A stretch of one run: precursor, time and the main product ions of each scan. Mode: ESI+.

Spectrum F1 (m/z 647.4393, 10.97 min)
(647.437 100);(337.105 20);(447.294 5);(505.338 5);(409.267 5);(621.419 4);(467.309 4);(438.288 4);(389.251 4);(563.375 4);(438.791 3);(117.092 3);(496.326 3);(371.242 2);(380.245 2);(629.098 2);(525.349 2);(409.775 2)

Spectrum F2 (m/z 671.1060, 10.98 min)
(648.444 100);(648.109 92);(648.778 66);(649.115 27);(649.448 9);(647.440 5);(647.773 4);(649.783 3);(226.952 2);(265.963 1);(158.965 1);(667.794 1)

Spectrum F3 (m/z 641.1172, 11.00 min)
(638.432 100);(638.092 83);(638.763 42);(447.292 39);(409.270 37);(467.313 37);(380.249 32);(438.292 30);(639.093 28);(117.090 26);(496.332 23);(389.252 23);(525.352 20);(438.789 20);(563.375 19);(505.336 18);(351.226 17);(175.133 16)

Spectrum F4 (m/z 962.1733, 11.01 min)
(960.668 100);(962.173 22);(960.164 3);(959.658 2)

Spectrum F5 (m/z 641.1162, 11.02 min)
(638.090 100);(638.431 98);(447.293 96);(380.248 92);(438.290 92);(467.311 92);(409.268 87);(638.766 75);(389.252 71);(351.226 69);(496.334 65);(313.199 50);(117.091 47);(505.335 46);(409.770 44);(639.096 44);(438.791 41);(186.126 40)

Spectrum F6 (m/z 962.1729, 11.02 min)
(960.668 100);(962.174 24);(960.159 2);(959.662 2)

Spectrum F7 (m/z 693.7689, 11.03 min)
(648.444 100);(648.109 75);(648.780 53);(691.797 42);(691.461 40);(226.953 26);(692.132 26);(649.116 25);(216.924 14);(690.793 9);(158.964 8);(649.451 8);(352.898 6);(218.919 5);(667.121 4);(691.128 3);(666.791 3);(648.354 3)

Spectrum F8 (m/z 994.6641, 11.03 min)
(961.171 100);(960.667 85);(961.672 55);(962.170 24);(962.668 6);(226.950 5);(961.023 3);(963.173 2);(960.151 2);(960.467 2);(362.926 2);(961.359 1);(960.535 1);(158.966 1);(420.890 1);(961.524 1);(959.662 1);(960.791 1)

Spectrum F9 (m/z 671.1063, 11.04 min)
(648.444 100);(648.109 86);(648.779 63);(649.113 28);(649.448 9);(667.791 5);(667.456 3);(668.125 3);(649.782 3);(668.463 2);(226.951 2);(648.667 1);(265.963 1);(647.774 1);(647.435 1)

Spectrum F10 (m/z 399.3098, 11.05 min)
(399.308 100);(129.987 19);(337.109 10);(396.460 9);(397.292 3);(397.455 3)

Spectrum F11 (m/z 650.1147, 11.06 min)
(648.444 100);(648.109 94);(337.105 1);(647.771 1)

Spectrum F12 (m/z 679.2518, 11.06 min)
(365.137 100);(337.105 49);(366.140 24);(648.108 17);(648.445 13);(648.777 12);(338.108 9);(226.954 5);(649.109 4);(216.926 3);(158.966 3);(265.964 3);(90.978 3);(367.141 3);(653.450 2);(649.440 2);(270.975 2);(677.447 2)

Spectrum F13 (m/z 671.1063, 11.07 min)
(648.444 100);(648.110 88);(648.778 64);(649.113 29);(667.791 10);(649.446 9);(668.124 7);(667.456 7);(668.459 4);(649.782 3);(226.952 1);(668.792 1);(265.963 1)

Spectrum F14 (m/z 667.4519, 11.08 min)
(648.443 100);(648.111 95);(648.778 57);(667.454 35);(649.111 18);(649.445 4);(226.951 3);(664.469 2);(158.964 2);(647.432 1)

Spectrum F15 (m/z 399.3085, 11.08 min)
(399.309 100);(129.988 16);(337.108 8);(397.460 8);(396.450 8);(90.977 5);(135.002 3)

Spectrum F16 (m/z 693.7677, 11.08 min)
(648.444 100);(648.109 80);(691.465 75);(691.798 70);(648.779 66);(692.133 41);(226.951 30);(649.110 25);(216.922 18);(668.123 14);(649.444 11);(667.455 11);(667.789 10);(218.922 8);(158.964 8);(691.128 5);(352.895 5);(690.797 5)

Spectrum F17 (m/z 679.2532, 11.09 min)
(365.137 100);(337.105 54);(366.141 23);(648.444 12);(648.108 12);(226.952 11);(648.781 10);(338.110 8);(677.462 5);(158.963 4);(649.114 3);(367.140 3);(657.771 2);(256.966 2);(563.386 2);(676.798 2);(366.086 2);(677.400 2)

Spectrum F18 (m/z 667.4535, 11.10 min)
(648.443 100);(648.109 94);(667.454 83);(648.778 50);(649.113 18);(226.952 4);(649.442 4);(664.474 2);(158.966 2);(648.316 1)

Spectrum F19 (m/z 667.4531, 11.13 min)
(667.455 100);(648.443 49);(648.108 48);(648.776 26);(649.111 11);(226.952 2);(649.445 2);(664.464 2);(158.965 1);(256.962 1);(467.312 1);(447.293 1);(647.781 1);(621.417 1);(120.988 1);(648.280 1);(216.921 1)

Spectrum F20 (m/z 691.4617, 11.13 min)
(667.455 100);(667.788 91);(648.443 68);(691.465 54);(668.123 47);(666.785 46);(648.109 46);(226.951 42);(648.776 42);(667.117 42);(668.457 22);(216.924 22);(649.113 13);(158.965 12);(668.787 10);(90.976 5);(362.924 4);(689.553 4)

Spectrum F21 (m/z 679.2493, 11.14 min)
(365.137 100);(337.104 54);(366.138 24);(648.112 12);(648.445 10);(338.108 8);(226.951 7);(447.293 6);(216.924 5);(648.779 5);(677.441 5);(389.250 5);(621.419 5);(563.383 4);(505.331 4);(438.287 3);(158.963 3);(657.437 3)

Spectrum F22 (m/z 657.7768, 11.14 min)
(657.773 100);(447.291 34);(621.416 28);(505.332 25);(563.376 22);(389.247 14);(317.173 14);(226.952 12);(331.211 12);(313.202 12);(409.265 11);(438.791 11);(438.291 11);(175.133 10);(496.330 10);(506.335 9);(117.091 8);(564.384 8)

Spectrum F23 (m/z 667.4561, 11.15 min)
(667.456 100);(648.110 18);(648.444 16);(648.779 8);(649.113 3);(226.954 1);(664.470 1);(649.445 1);(158.964 1)

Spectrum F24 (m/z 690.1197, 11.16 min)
(667.456 100);(667.792 96);(668.127 64);(668.460 27);(667.120 26);(666.786 24);(648.443 17);(226.952 16);(648.108 13);(668.791 10);(216.924 9);(648.774 9);(158.964 6);(669.131 5);(352.898 3);(90.977 3);(265.965 2);(667.666 2)

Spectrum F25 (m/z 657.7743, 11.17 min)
(657.775 100);(621.420 11);(226.951 10);(389.255 9);(447.296 8);(505.329 8);(317.173 8);(563.388 7);(467.308 7);(496.331 6);(117.091 6);(438.288 6);(409.270 6);(380.247 5);(642.446 5);(313.202 5);(622.422 5);(642.099 4)

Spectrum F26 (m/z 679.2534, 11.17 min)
(365.136 100);(337.105 38);(366.140 17);(338.110 11);(447.296 7);(648.108 6);(389.251 6);(563.378 6);(226.951 6);(648.446 5);(117.091 4);(467.308 4);(621.415 4);(677.451 4);(657.436 3);(313.197 3);(505.338 3);(657.784 3)

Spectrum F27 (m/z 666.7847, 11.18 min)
(666.785 100);(648.110 20);(648.443 18);(648.779 8);(663.465 4);(649.114 3);(226.951 3);(409.264 2);(664.472 2);(447.296 2);(505.337 2);(438.291 2);(525.349 2);(621.424 1);(467.312 1);(496.329 1);(380.248 1);(265.966 1)

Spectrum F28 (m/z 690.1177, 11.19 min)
(667.790 100);(667.457 83);(668.125 62);(668.461 25);(666.783 17);(667.118 17);(668.794 9);(226.951 9);(648.445 6);(216.923 4);(158.964 4);(648.777 3);(648.105 2);(669.121 2);(420.879 1);(667.352 1);(667.043 1);(686.458 1)

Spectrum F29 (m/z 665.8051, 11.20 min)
(648.109 100);(663.463 74);(648.442 67);(226.951 49);(409.264 42);(447.293 36);(621.419 31);(158.966 28);(505.334 27);(467.312 25);(380.248 25);(648.778 25);(563.380 23);(438.291 22);(389.249 20);(117.091 19);(256.961 18);(525.349 16)

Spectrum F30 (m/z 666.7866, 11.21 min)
(666.784 100);(648.111 12);(648.444 10);(648.776 4);(447.292 3);(226.952 3);(438.290 3);(409.270 3);(467.309 3);(663.462 3);(664.476 2);(563.379 2);(505.335 2);(621.419 2);(496.328 2);(649.109 2);(158.966 2);(389.250 2)

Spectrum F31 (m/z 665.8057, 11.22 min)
(663.463 100);(447.295 71);(226.951 64);(438.288 61);(648.111 57);(409.270 50);(505.332 48);(648.442 48);(467.312 45);(496.330 42);(117.091 40);(563.377 40);(380.249 39);(621.415 39);(186.124 34);(438.795 34);(525.352 34);(389.253 30)

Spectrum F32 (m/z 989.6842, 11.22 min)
(989.688 100);(226.953 3);(960.671 2);(961.168 1);(117.092 1);(961.670 1);(621.429 1);(389.245 1);(158.966 1);(430.912 1);(447.906 1);(265.960 1);(679.473 1);(362.926 1);(737.502 1);(795.543 1);(243.940 1)

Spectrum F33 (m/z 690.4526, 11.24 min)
(667.790 100);(667.456 87);(668.125 65);(668.460 32);(668.794 11);(666.786 7);(667.121 7);(226.952 4);(216.923 3);(669.131 2);(667.593 1);(667.968 1)

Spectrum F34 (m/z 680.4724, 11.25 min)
(365.135 100);(337.105 42);(447.293 26);(621.416 22);(389.251 20);(366.138 18);(505.337 18);(563.374 18);(680.463 15);(409.269 12);(438.290 11);(117.091 10);(380.248 10);(186.124 10);(338.106 10);(467.308 10);(448.295 10);(175.134 9)

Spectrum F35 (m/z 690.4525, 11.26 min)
(667.790 100);(667.456 90);(668.125 66);(668.460 30);(668.794 12);(226.951 5);(666.785 4);(667.119 4);(669.128 3);(216.924 2);(687.475 1);(158.964 1)

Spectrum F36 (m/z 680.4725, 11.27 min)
(365.136 100);(337.105 49);(447.293 33);(389.252 27);(563.376 25);(505.333 24);(621.418 24);(366.140 18);(409.266 13);(438.288 13);(496.329 12);(622.424 11);(117.090 11);(467.310 11);(313.198 10);(331.207 10);(175.133 10);(157.123 9)

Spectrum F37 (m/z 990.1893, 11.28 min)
(990.189 100);(988.680 3);(226.951 1);(987.701 1);(362.926 1)

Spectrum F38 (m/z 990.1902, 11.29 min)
(990.190 100);(988.679 2);(226.952 1);(679.466 1);(621.423 1);(737.497 1)

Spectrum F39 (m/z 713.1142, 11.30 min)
(667.791 100);(667.456 95);(668.126 63);(711.146 57);(710.812 37);(668.461 28);(711.483 25);(668.791 12);(710.139 7);(226.952 6);(710.470 6);(265.961 4);(686.462 3);(668.237 3);(686.804 3);(669.133 2);(666.786 2);(667.597 2)

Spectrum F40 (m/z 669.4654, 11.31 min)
(667.790 100);(667.455 92);(667.119 1);(666.784 1)

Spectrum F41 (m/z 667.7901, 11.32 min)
(667.790 100);(667.455 87);(668.124 64);(667.118 1);(666.784 1)

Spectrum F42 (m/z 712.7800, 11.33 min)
(667.791 100);(667.455 90);(668.124 67);(711.146 51);(710.808 39);(668.457 27);(668.797 9);(710.476 9);(226.950 5);(687.142 5);(686.463 5);(710.139 5);(686.800 4);(687.466 3);(265.961 3);(669.132 3);(399.210 2);(668.378 2)

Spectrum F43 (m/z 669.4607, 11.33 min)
(667.790 100);(667.455 92)

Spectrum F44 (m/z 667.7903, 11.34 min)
(667.790 100);(667.455 87);(668.124 65);(667.117 1);(666.782 1);(667.643 1)

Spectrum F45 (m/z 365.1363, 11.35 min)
(365.137 100);(90.976 76);(158.964 69);(226.952 26);(159.968 5);(243.099 5);(105.031 3)

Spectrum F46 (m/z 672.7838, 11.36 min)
(669.128 100);(669.462 49);(668.792 28);(672.779 21);(265.964 15);(668.458 14);(669.797 13);(226.952 11);(667.788 8);(158.963 7);(668.130 6);(129.987 5);(197.973 4);(648.445 3);(667.468 3);(648.119 3);(670.130 3);(669.053 2)

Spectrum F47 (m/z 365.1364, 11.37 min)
(365.138 100);(90.977 91);(158.964 60);(226.951 34);(243.098 8);(105.033 4)

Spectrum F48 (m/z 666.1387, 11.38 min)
(447.293 100);(438.287 99);(389.251 86);(467.309 85);(621.418 79);(409.269 78);(505.334 73);(496.330 62);(663.469 60);(563.374 55);(380.247 47);(467.809 46);(226.951 45);(525.854 43);(313.198 41);(525.354 39);(662.897 39);(438.791 39)

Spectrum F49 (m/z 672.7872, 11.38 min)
(669.129 100);(669.465 49);(672.782 24);(668.791 23);(226.951 21);(669.798 15);(265.963 14);(668.456 11);(668.122 11);(158.965 7);(667.784 5);(129.987 5);(648.450 5);(197.977 4);(117.090 3);(648.111 3);(563.372 3);(621.421 3)

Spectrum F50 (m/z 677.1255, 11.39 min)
(365.137 100);(677.122 97);(621.418 58);(447.295 58);(337.106 56);(505.336 52);(389.251 48);(563.378 46);(438.290 30);(175.132 30);(265.963 28);(467.309 26);(380.246 26);(117.091 26);(496.332 25);(409.267 23);(371.243 22);(226.952 22)

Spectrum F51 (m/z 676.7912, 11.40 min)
(365.137 100);(676.787 99);(337.105 60);(447.291 44);(621.418 39);(265.963 36);(505.336 34);(226.951 32);(563.379 31);(409.267 29);(389.252 29);(438.285 22);(467.309 21);(380.248 19);(175.133 18);(129.988 15);(496.330 15);(117.091 15)

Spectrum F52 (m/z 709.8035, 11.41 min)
(667.457 100);(667.789 93);(686.805 64);(687.140 62);(668.126 50);(686.131 45);(687.473 43);(365.135 40);(686.469 37);(668.462 31);(707.491 25);(687.811 15);(226.950 10);(366.141 9);(688.147 8);(668.792 6);(265.961 5);(686.723 4)

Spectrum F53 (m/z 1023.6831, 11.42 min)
(990.189 100);(989.689 78);(990.696 64);(991.195 32);(226.953 19);(1019.715 16);(1020.222 9);(991.695 9);(265.965 6);(158.964 5);(1020.718 5);(337.106 4);(430.919 4);(992.197 4);(362.926 3);(989.978 3);(90.976 3);(256.966 3)

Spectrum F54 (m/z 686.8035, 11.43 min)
(686.804 100);(667.792 69);(667.457 65);(668.126 42);(668.461 15);(668.793 5);(667.348 1);(226.952 1);(669.131 1);(668.357 1);(679.461 1);(667.127 1);(158.965 1)

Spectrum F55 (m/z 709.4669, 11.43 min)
(686.803 100);(687.140 83);(667.791 60);(687.474 49);(667.457 49);(686.468 37);(668.127 34);(365.138 31);(687.809 29);(686.132 28);(707.492 17);(668.462 16);(226.953 10);(688.141 7);(366.138 6);(265.961 4);(686.071 3);(707.425 3)

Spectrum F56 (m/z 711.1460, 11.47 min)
(686.803 100);(687.140 98);(687.472 54);(686.469 27);(687.810 23);(686.133 22);(667.458 22);(711.150 22);(667.789 20);(668.128 13);(688.145 9);(226.952 6);(668.465 6);(708.498 5);(366.139 4);(707.495 3);(365.137 3);(265.962 3)

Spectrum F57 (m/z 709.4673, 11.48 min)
(687.140 100);(686.804 82);(687.473 61);(687.808 27);(686.131 20);(686.463 16);(365.138 15);(667.793 12);(688.142 12);(667.462 11);(707.490 9);(668.127 5);(226.952 5);(366.143 4);(688.469 4);(265.962 2);(668.460 2);(706.473 2)

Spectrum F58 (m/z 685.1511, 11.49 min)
(667.458 100);(667.793 89);(668.130 30);(467.311 13);(438.288 11);(409.264 11);(679.463 11);(505.337 10);(447.288 10);(389.250 10);(525.354 9);(667.384 9);(683.424 9);(467.811 8);(563.374 8);(662.446 7);(158.965 7);(380.249 7)

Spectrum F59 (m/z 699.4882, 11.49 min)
(226.952 100);(158.965 24);(679.461 15);(362.928 13);(505.337 12);(389.253 12);(90.977 10);(409.269 10);(447.297 9);(496.331 9);(117.091 9);(668.123 8);(677.453 8);(380.245 8);(563.376 7);(438.287 7);(667.794 7);(621.418 7)

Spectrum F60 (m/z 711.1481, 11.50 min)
(687.139 100);(686.805 95);(687.474 56);(687.807 25);(686.464 16);(686.131 13);(711.150 11);(688.145 9);(667.791 9);(667.458 8);(668.128 5);(668.458 3);(226.952 3);(365.137 3);(688.479 2);(708.501 2);(707.485 2);(686.397 2)

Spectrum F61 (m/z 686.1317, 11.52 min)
(686.133 100);(667.457 28);(667.792 28);(668.127 13);(668.467 4);(496.333 4);(467.311 4);(679.461 4);(447.289 3);(409.266 3);(438.288 3);(467.815 3);(389.249 3);(226.951 3);(563.378 2);(505.335 2);(525.357 2);(438.795 2)

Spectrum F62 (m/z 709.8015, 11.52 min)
(687.139 100);(686.804 88);(687.474 65);(687.807 32);(688.143 13);(686.132 9);(686.467 8);(365.136 8);(707.490 5);(667.456 3);(688.475 3);(667.792 3);(366.140 3);(226.952 2);(668.130 2);(687.237 1);(687.669 1);(706.149 1)

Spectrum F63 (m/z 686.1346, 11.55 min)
(686.132 100);(667.455 21);(667.790 20);(668.129 7);(409.271 6);(438.289 6);(496.332 6);(467.309 6);(563.380 5);(679.463 5);(525.356 5);(621.421 5);(447.293 4);(389.247 4);(226.952 4);(505.337 4);(554.374 4);(380.246 3)

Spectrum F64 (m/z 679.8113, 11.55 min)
(365.137 100);(677.122 49);(337.106 47);(676.789 36);(677.462 31);(366.140 22);(467.312 14);(438.288 14);(447.293 14);(409.268 13);(677.788 11);(226.951 11);(338.107 10);(380.249 10);(389.254 9);(438.795 8);(563.379 7);(117.092 7)

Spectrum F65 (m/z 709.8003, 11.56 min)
(687.139 100);(686.804 84);(687.474 65);(687.806 30);(688.144 12);(365.136 7);(686.133 4);(686.466 4);(688.475 4);(707.486 2);(687.035 2);(706.150 1);(226.951 1);(366.139 1);(706.486 1);(687.286 1)

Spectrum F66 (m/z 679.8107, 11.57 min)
(365.137 100);(337.105 54);(677.121 37);(676.787 31);(366.141 27);(677.456 25);(438.291 19);(467.310 19);(496.333 16);(409.267 15);(447.296 13);(380.245 13);(525.353 13);(505.331 13);(677.797 13);(338.110 12);(351.226 12);(389.251 10)

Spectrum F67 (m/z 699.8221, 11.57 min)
(226.952 100);(158.964 31);(679.463 30);(621.422 29);(447.293 28);(505.337 27);(389.250 26);(563.376 24);(438.291 20);(467.310 17);(409.268 16);(380.248 16);(117.091 15);(175.133 14);(680.462 14);(313.199 14);(362.928 13);(525.351 12)

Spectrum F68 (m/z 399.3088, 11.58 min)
(399.308 100);(129.988 23);(396.463 13);(397.459 8);(90.974 5);(197.977 4)

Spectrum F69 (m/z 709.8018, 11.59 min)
(687.139 100);(686.805 89);(687.474 66);(687.807 32);(688.141 12);(365.137 3);(688.478 3);(686.468 3);(706.147 2);(706.488 2);(707.492 2);(686.138 2);(686.914 1);(706.818 1);(688.812 1)

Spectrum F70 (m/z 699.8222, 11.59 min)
(226.952 100);(679.462 43);(447.293 37);(621.418 32);(438.290 30);(389.254 27);(505.335 26);(563.373 25);(409.267 24);(117.090 20);(467.310 20);(158.964 18);(380.246 15);(496.332 15);(438.793 14);(448.298 12);(233.176 11);(175.133 11)

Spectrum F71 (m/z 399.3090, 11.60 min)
(399.309 100);(129.987 24);(396.455 10);(397.464 5);(90.976 5);(379.318 4);(158.967 3)

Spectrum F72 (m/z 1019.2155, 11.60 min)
(1019.212 100);(1017.703 2);(226.954 1);(430.915 1);(158.964 1);(265.967 1);(1017.214 1);(117.091 1);(1016.716 1)

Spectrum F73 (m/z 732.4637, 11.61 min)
(687.139 100);(686.807 95);(687.473 74);(730.157 46);(730.498 43);(687.810 36);(730.825 33);(226.950 16);(688.140 13);(706.482 7);(706.147 6);(729.818 6);(265.961 5);(688.473 5);(158.964 4);(256.961 4);(729.478 4);(686.123 3)

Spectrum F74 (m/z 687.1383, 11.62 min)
(687.138 100);(686.804 87);(687.473 67);(686.465 1);(686.130 1)

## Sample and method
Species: Homo sapiens
Instrument: impact
Method: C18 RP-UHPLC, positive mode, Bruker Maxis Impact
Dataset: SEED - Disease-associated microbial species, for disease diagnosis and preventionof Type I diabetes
